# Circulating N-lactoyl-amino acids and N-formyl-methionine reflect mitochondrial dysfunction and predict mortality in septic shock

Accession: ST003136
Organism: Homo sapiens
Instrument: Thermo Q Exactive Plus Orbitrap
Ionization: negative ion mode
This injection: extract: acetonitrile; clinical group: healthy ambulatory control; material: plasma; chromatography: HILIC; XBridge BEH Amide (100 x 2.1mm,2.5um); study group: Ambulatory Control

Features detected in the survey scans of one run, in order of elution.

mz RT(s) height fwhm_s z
524.278 143 6.2e5 20 1
267.124 143 5.9e5 21 1
556.326 143 5.6e5 13 1
374.255 143 2.7e5 25 -
502.296 143 7.8e4 18 -
105.038 143 7.5e4 18 -
636.350 143 6.2e4 13 -
158.119 143 6.0e4 33 -
596.357 143 4.6e4 12 -
433.236 143 3.7e4 14 -
239.079 143 3.6e4 10 -
357.240 143 3.5e4 23 -
143.021 143 3.1e4 29 -
435.252 143 2.9e4 8 -
140.072 143 2.4e4 10 -
174.056 144 5.6e5 18 1
530.302 144 1.5e5 12 1
270.244 144 1.0e5 22 1
409.236 144 9.5e4 12 -
123.056 144 3.6e4 105 -
491.240 144 3.6e4 11 -
228.160 144 3.3e4 13 -
171.136 144 2.5e4 12 -
204.067 145 6.4e5 20 1
130.066 145 3.6e5 17 -
97.041 145 2.3e5 115 -
85.066 145 4.3e4 21 -
141.013 145 3.9e4 7 -
275.055 145 3.5e4 7 -
241.108 145 3.0e4 17 -
229.145 145 3.0e4 27 -
241.076 145 2.6e4 7 -
478.295 147 5.6e5 22 1
375.258 147 5.6e4 30 -
183.139 147 4.1e4 23 -
181.054 147 3.8e4 10 -
181.051 147 3.7e4 20 -
431.218 147 3.7e4 11 -
213.113 147 3.2e4 26 -
306.994 147 2.7e4 5 -
526.315 148 5.1e5 26 1
194.046 148 5.2e4 16 -
308.992 148 2.6e4 5 -
172.958 149 6.2e5 6 -
263.044 150 1.0e5 11 -
143.916 150 4.7e4 20 -
258.044 150 4.2e4 11 -
158.993 150 3.9e4 16 -
398.104 150 3.4e4 29 -
265.041 150 3.4e4 9 -
452.279 152 5.5e5 21 1
169.123 152 4.5e5 25 1
203.129 152 8.5e4 29 -
528.295 152 7.8e4 11 1
498.262 152 5.3e4 15 -
153.019 152 3.3e4 12 -
512.269 152 2.7e4 12 -
243.124 152 2.6e4 20 -
180.067 152 2.5e4 14 -
166.051 152 2.5e4 16 -
90.019 153 4.9e5 4 -
145.051 153 2.7e5 13 -
165.042 153 2.5e5 13 -
255.631 153 2.5e5 11 2
236.093 153 1.7e5 17 1
192.067 153 8.4e4 14 -
227.067 153 8.3e4 11 -
195.115 153 6.7e4 11 -
164.002 153 5.5e4 17 -
186.077 153 5.3e4 21 -
156.001 153 5.1e4 53 -
175.985 153 4.4e4 8 -
175.098 153 3.9e4 20 -
287.612 153 3.6e4 39 -
558.281 153 3.4e4 12 -
135.097 153 3.1e4 16 -
140.010 153 2.7e4 8 -
127.999 154 5.8e5 10 1
76.970 154 4.5e5 10 -
154.947 154 2.8e5 10 -
181.010 154 2.0e5 9 -
157.051 154 2.0e5 12 -
95.980 154 1.8e5 10 -
117.929 154 1.6e5 17 -
88.004 154 1.0e5 10 -
171.066 154 9.6e4 14 -
474.263 154 9.3e4 20 1
201.077 154 9.0e4 17 -
106.059 154 8.3e4 14 -
159.066 154 7.5e4 22 -
182.989 154 7.3e4 15 -
197.093 154 7.2e4 21 -
450.263 154 6.9e4 22 -
215.093 154 6.7e4 16 -
120.017 154 6.5e4 12 -
195.066 154 6.4e4 11 -
231.087 154 6.3e4 29 -
201.113 154 5.6e4 19 -
213.086 154 5.4e4 8 -
194.940 154 4.8e4 9 -
200.986 154 4.7e4 11 -
199.061 154 4.5e4 16 -
241.120 154 3.9e4 20 -
181.087 154 3.8e4 14 -
197.994 154 3.6e4 6 -
287.089 154 3.4e4 9 -
126.056 154 3.2e4 31 -
775.680 154 3.2e4 28 -
241.217 154 2.9e4 61 -
261.044 154 2.8e4 8 -
469.227 154 2.5e4 9 -
130.059 154 2.5e4 14 -
218.031 156 6.9e5 16 -
103.004 156 6.7e5 19 1
119.035 156 4.8e5 104 -
288.620 156 4.6e5 11 2
196.994 156 3.9e5 10 -
99.007 156 3.0e5 14 -
209.046 156 3.0e5 11 1
176.984 156 2.8e5 10 -
173.957 156 2.2e5 10 1
204.971 156 2.1e5 16 -
143.071 156 2.0e5 14 1
103.015 156 1.9e5 9 -
293.176 156 1.8e5 29 1
134.973 156 1.6e5 11 -
245.103 156 1.6e5 16 1
199.098 156 1.5e5 16 -
232.979 156 1.5e5 9 -
174.955 156 1.4e5 9 -
206.082 156 1.3e5 12 -
328.162 156 1.3e5 9 2
96.978 156 1.2e5 10 -
147.030 156 1.2e5 17 -
246.981 156 1.1e5 12 -
254.961 156 1.1e5 10 -
100.988 156 9.9e4 17 -
446.291 156 9.5e4 15 1
169.087 156 8.9e4 15 -
198.966 156 8.8e4 9 -
156.955 156 8.7e4 10 -
102.020 156 8.7e4 19 -
187.061 156 8.0e4 15 -
265.144 156 7.7e4 11 -
121.066 156 7.4e4 11 -
223.020 156 7.1e4 9 -
270.943 156 7.0e4 11 -
232.925 156 6.8e4 9 -
127.076 156 6.5e4 11 -
277.156 156 6.2e4 20 -
204.913 156 6.0e4 20 -
199.007 156 6.0e4 14 -
295.112 156 5.7e4 19 -
167.108 156 5.5e4 24 -
158.950 156 5.5e4 11 -
185.082 156 5.4e4 16 -
144.067 156 5.3e4 30 -
159.010 156 5.1e4 10 -
227.093 156 5.0e4 17 -
185.046 156 4.9e4 14 -
125.061 156 4.9e4 19 -
162.960 156 4.8e4 17 -
285.207 156 4.8e4 20 -
213.078 156 4.7e4 81 -
183.030 156 4.6e4 10 -
115.945 156 4.5e4 12 -
247.059 156 4.5e4 8 -
265.108 156 4.3e4 11 -
170.082 156 4.2e4 10 -
471.242 156 4.0e4 10 -
156.998 156 4.0e4 37 -
262.955 156 4.0e4 11 -
135.012 156 3.9e4 10 -
122.968 156 3.9e4 24 -
142.996 156 3.8e4 22 -
214.940 156 3.8e4 6 -
473.145 156 3.7e4 19 -
172.098 156 3.5e4 11 -
242.104 156 3.5e4 24 -
96.985 156 3.5e4 10 -
198.991 156 3.4e4 11 -
112.999 156 3.3e4 38 -
244.906 156 3.2e4 11 -
196.025 156 3.2e4 9 -
328.985 156 3.1e4 36 -
270.935 156 3.1e4 8 -
243.087 156 3.1e4 8 -
192.958 156 3.1e4 9 -
81.991 156 2.8e4 9 -
297.171 156 2.8e4 25 -
77.970 156 2.7e4 9 -
310.141 156 2.7e4 27 -
190.051 156 2.7e4 8 -
227.005 156 2.7e4 9 -
137.987 156 2.6e4 17 -
201.020 156 2.6e4 29 -
259.119 156 2.6e4 16 -
257.103 156 2.5e4 20 -
168.067 156 2.5e4 25 -
312.218 156 2.5e4 22 -
149.028 157 5.3e5 11 1
232.029 157 4.5e5 12 1
514.284 157 2.0e5 16 1
202.109 157 1.6e5 21 -
179.038 157 1.4e5 57 -
180.034 157 1.2e5 14 -
230.049 157 1.2e5 11 -
100.986 157 1.2e5 40 -
188.939 157 1.1e5 16 -
189.113 157 9.4e4 11 -
114.934 157 8.5e4 16 -
220.945 157 7.9e4 10 -
116.063 157 7.6e4 11 -
187.098 157 6.4e4 15 -
143.035 157 6.1e4 16 -
122.976 157 5.9e4 31 -
389.092 157 5.8e4 9 -
97.030 157 5.8e4 15 -
112.004 157 5.6e4 12 -
283.192 157 4.6e4 17 -
169.051 157 4.1e4 14 -
286.917 157 3.9e4 19 -
229.108 157 3.8e4 15 -
130.957 157 3.8e4 17 -
289.617 157 3.8e4 10 -
122.025 157 3.4e4 16 -
282.252 157 3.4e4 29 -
237.062 157 3.2e4 34 -
502.116 157 3.1e4 11 -
180.952 157 3.0e4 36 -
139.040 157 2.8e4 22 -
224.093 157 2.6e4 19 -
129.031 157 2.5e4 22 -
113.024 158 4.9e5 21 1
161.056 158 1.1e5 11 -
114.056 158 5.7e4 17 -
470.289 158 5.6e4 33 -
530.310 158 5.4e4 17 -
228.932 158 4.9e4 21 -
203.093 158 4.8e4 15 -
214.145 158 4.1e4 14 -
121.033 158 4.0e4 21 -
116.035 158 4.0e4 36 -
161.082 158 3.9e4 16 -
243.082 158 3.9e4 20 -
430.206 158 3.5e4 20 -
144.975 158 3.5e4 34 -
82.954 158 3.4e4 32 -
99.926 158 3.3e4 32 -
499.292 158 2.6e4 10 -
179.035 158 2.5e4 17 -
118.041 159 4.5e5 31 1
131.035 159 2.9e5 21 -
197.068 159 2.2e5 11 -
190.994 159 1.6e5 31 -
173.082 159 9.9e4 15 -
194.004 159 9.7e4 30 -
89.043 159 9.6e4 19 -
148.983 159 7.8e4 30 -
158.046 159 7.2e4 15 -
105.019 159 6.5e4 15 -
210.932 159 6.4e4 14 -
173.004 159 5.2e4 17 -
214.955 159 4.3e4 29 -
206.968 159 4.0e4 28 -
167.035 159 3.6e4 21 -
94.005 159 3.4e4 88 -
217.965 159 3.1e4 29 -
277.986 159 2.8e4 26 -
110.000 159 2.6e4 59 -
213.017 160 6.7e5 17 1
219.037 160 6.3e5 15 -
136.052 160 2.0e5 31 -
197.032 160 1.4e5 16 -
98.967 160 1.0e5 19 -
74.024 160 7.3e4 31 -
151.997 160 6.4e4 27 -
108.030 160 4.0e4 11 -
265.057 160 3.8e4 22 -
274.087 160 3.8e4 17 -
204.978 160 3.6e4 26 -
186.114 160 3.4e4 25 -
274.976 160 2.9e4 30 -
300.068 160 2.8e4 26 -
458.201 160 2.6e4 17 -
96.970 162 2.8e5 20 -
221.035 162 2.1e5 15 -
221.999 162 1.4e5 24 -
87.036 162 9.1e4 5 -
90.047 162 7.0e4 7 -
89.990 162 5.6e4 16 -
310.935 162 2.9e4 34 -
90.016 163 1.4e5 14 -
160.007 163 2.6e4 11 -
86.970 164 1.5e5 29 -
154.062 164 1.0e5 33 -
149.045 164 8.6e4 25 -
165.092 164 8.5e4 24 -
302.234 164 6.4e4 20 -
338.038 164 6.4e4 10 -
221.067 164 4.9e4 20 -
268.067 164 3.5e4 21 -
210.044 164 3.0e4 16 -
230.103 164 3.0e4 19 -
253.106 164 2.7e4 19 -
405.265 164 2.7e4 19 -
112.988 164 2.5e4 20 -
227.087 165 2.3e5 16 -
346.224 165 2.1e5 21 -
286.203 165 1.1e5 21 1
183.061 165 1.0e5 31 -
570.341 165 6.5e4 30 -
215.990 165 6.4e4 19 -
271.077 165 5.3e4 21 -
234.048 165 5.0e4 21 -
225.111 165 4.2e4 29 -
339.002 165 3.5e4 9 -
155.006 165 3.5e4 29 -
337.004 165 3.4e4 11 -
289.221 165 3.4e4 17 -
228.000 165 3.4e4 21 -
87.014 165 3.0e4 21 -
178.061 165 2.6e4 16 -
170.015 165 2.5e4 24 -
257.078 167 5.3e5 12 1
125.036 167 2.5e5 12 -
167.066 167 2.3e5 14 -
203.042 167 1.7e5 11 -
317.099 167 8.0e4 12 -
155.071 167 5.8e4 26 -
228.028 167 4.7e4 24 -
90.010 167 4.5e4 12 -
487.227 167 2.6e4 15 -
228.993 168 1.6e5 22 -
130.011 168 1.4e5 27 -
211.056 168 4.0e4 10 -
348.104 168 3.5e4 10 -
374.219 168 3.5e4 17 -
166.027 168 3.4e4 19 -
170.991 168 3.2e4 26 -
339.081 168 3.0e4 6 -
320.074 169 1.8e5 11 1
218.989 169 1.1e5 24 -
242.213 169 1.0e5 20 1
86.982 169 6.9e4 14 -
208.986 169 6.6e4 21 -
212.981 169 6.1e4 17 -
205.039 169 4.3e4 11 -
255.082 169 2.9e4 7 -
245.231 169 2.9e4 20 -
149.974 169 2.7e4 16 -
200.017 170 6.3e5 21 -
226.997 170 4.6e5 21 -
87.045 170 4.3e5 29 -
169.012 170 3.4e5 27 -
128.035 170 1.4e5 28 -
90.048 170 5.2e4 10 -
84.029 170 5.0e4 29 -
345.094 170 4.8e4 11 -
310.015 170 4.7e4 17 -
199.038 170 3.8e4 11 -
347.227 170 3.7e4 20 -
174.996 170 2.9e4 16 -
201.066 170 2.8e4 16 -
219.001 170 2.7e4 16 -
89.035 170 2.7e4 26 -
281.089 170 2.6e4 15 -
163.061 170 2.5e4 6 -
197.007 172 4.6e5 21 1
172.022 172 2.4e5 27 -
203.027 172 2.3e5 21 -
144.967 172 1.0e5 22 -
349.242 172 6.3e4 20 -
225.009 172 5.0e4 24 -
71.050 172 4.3e4 34 -
171.986 172 3.9e4 15 -
237.973 172 3.6e4 21 -
229.002 172 3.4e4 20 -
406.162 172 2.9e4 16 -
134.036 172 2.9e4 52 -
166.949 172 2.8e4 25 -
132.075 172 2.5e4 20 -
87.012 173 1.4e5 11 -
87.013 173 5.4e4 16 -
87.014 173 3.2e4 5 -
313.025 173 3.2e4 20 -
230.064 173 2.9e4 15 -
147.977 174 7.6e4 24 -
173.009 174 7.4e4 25 -
263.029 174 5.6e4 16 -
254.016 174 5.6e4 19 -
234.963 174 2.9e4 20 -
117.061 174 2.7e4 16 -
127.001 175 2.6e5 33 1
84.009 175 1.3e5 57 -
200.033 175 8.9e4 16 -
117.051 175 8.5e4 24 -
119.068 175 4.6e4 22 -
184.986 175 3.1e4 26 -
132.057 175 2.7e4 26 -
